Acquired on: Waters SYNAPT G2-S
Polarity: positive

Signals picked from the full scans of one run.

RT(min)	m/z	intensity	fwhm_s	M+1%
2.00	367.153	6.8e3	6	-
2.00	338.170	3.7e3	3	-
2.00	296.161	2.6e3	5	-
2.00	178.086	2.5e3	5	-
2.00	133.102	2.4e3	15	-
2.00	164.038	2.1e3	7	-
2.00	275.092	2.1e3	5	-
2.00	159.092	1.9e3	6	-
2.00	132.081	1.8e3	9	-
2.00	107.086	1.4e3	24	-
2.00	252.160	1.4e3	5	-
2.00	105.070	1.3e3	28	-
2.00	451.123	1.2e3	8	-
2.00	233.118	1.1e3	14	-
2.00	170.061	9.6e2	6	-
2.02	303.155	6.3e3	4	-
2.02	131.049	5.7e3	4	-
2.02	151.112	5.5e3	4	-
2.02	261.122	4.7e3	3	-
2.02	123.117	4.3e3	6	-
2.02	342.191	2.2e3	4	34
2.02	195.076	2.2e3	6	-
2.02	325.137	2.0e3	5	-
2.02	303.137	1.7e3	11	-
2.02	427.193	1.6e3	7	-
2.02	193.050	1.5e3	7	-
2.02	193.159	1.3e3	9	-
2.02	197.129	1.2e3	5	-
2.02	223.134	9.9e2	22	-
2.04	289.071	3.8e3	5	-
2.04	196.097	3.2e3	4	-
2.04	283.115	2.5e3	4	-
2.04	236.090	2.5e3	8	-
2.04	206.081	2.3e3	6	-
2.04	204.102	1.4e3	16	-
2.04	295.163	1.2e3	5	-
2.04	207.101	1.2e3	32	-
2.04	293.149	9.1e2	7	-
2.04	215.141	6.0e2	7	-
2.05	251.139	8.0e3	4	-
2.05	126.092	5.6e3	5	-
2.05	237.123	3.7e3	5	-
2.05	319.127	3.3e3	5	-
2.05	353.084	3.1e3	7	-
2.05	137.096	2.3e3	6	-
2.05	139.112	7.0e2	11	-
2.05	387.200	6.1e2	8	-
2.07	251.088	7.0e3	4	-
2.07	294.145	6.7e3	3	17
2.07	118.066	4.0e3	5	-
2.07	144.044	3.6e3	5	-
2.07	242.139	2.8e3	6	-
2.07	252.121	2.6e3	5	-
2.07	263.089	1.8e3	4	-
2.07	264.122	1.6e3	7	-
2.07	292.121	1.4e3	6	-
2.07	250.144	9.6e2	7	-
2.07	245.128	9.3e2	4	-
2.07	214.144	8.5e2	9	-
2.07	268.119	7.1e2	11	-
2.07	161.060	5.2e2	7	-
2.07	220.097	4.9e2	7	-
2.09	280.164	6.0e3	6	-
2.09	163.039	3.1e3	4	-
2.09	123.044	2.7e3	5	-
2.09	174.055	2.2e3	5	-
2.09	266.102	1.6e3	9	-
2.09	177.091	1.3e3	16	-
2.09	246.114	1.2e3	4	-
2.09	311.160	1.1e3	6	-
2.09	269.138	9.0e2	11	-
2.09	205.086	5.0e2	19	-
2.11	209.118	8.4e3	4	-
2.11	243.113	8.0e3	5	19
2.11	274.108	7.5e3	3	-
2.11	225.110	7.3e3	3	-
2.11	265.155	7.2e3	4	-
2.11	253.155	6.4e3	4	-
2.11	187.123	6.4e3	3	-
2.11	191.107	6.0e3	4	-
2.11	194.081	5.4e3	3	-
2.11	149.096	5.3e3	5	-
2.11	329.152	3.9e3	4	-
2.11	249.110	3.8e3	5	-
2.11	227.127	3.3e3	4	-
2.11	120.081	3.1e3	4	-
2.11	131.086	2.3e3	5	-
2.11	193.086	2.2e3	4	-
2.11	260.149	1.8e3	6	-
2.11	288.126	1.8e3	6	-
2.11	240.123	1.7e3	5	-
2.11	194.118	1.0e3	8	-
2.11	241.104	9.6e2	12	-
2.11	232.062	6.6e2	7	-
2.11	241.143	6.5e2	9	-
2.11	177.127	5.7e2	12	-
2.11	129.070	5.2e2	5	-
2.12	150.092	6.4e3	4	-
2.12	154.123	4.4e3	7	-
2.12	162.092	3.8e3	5	-
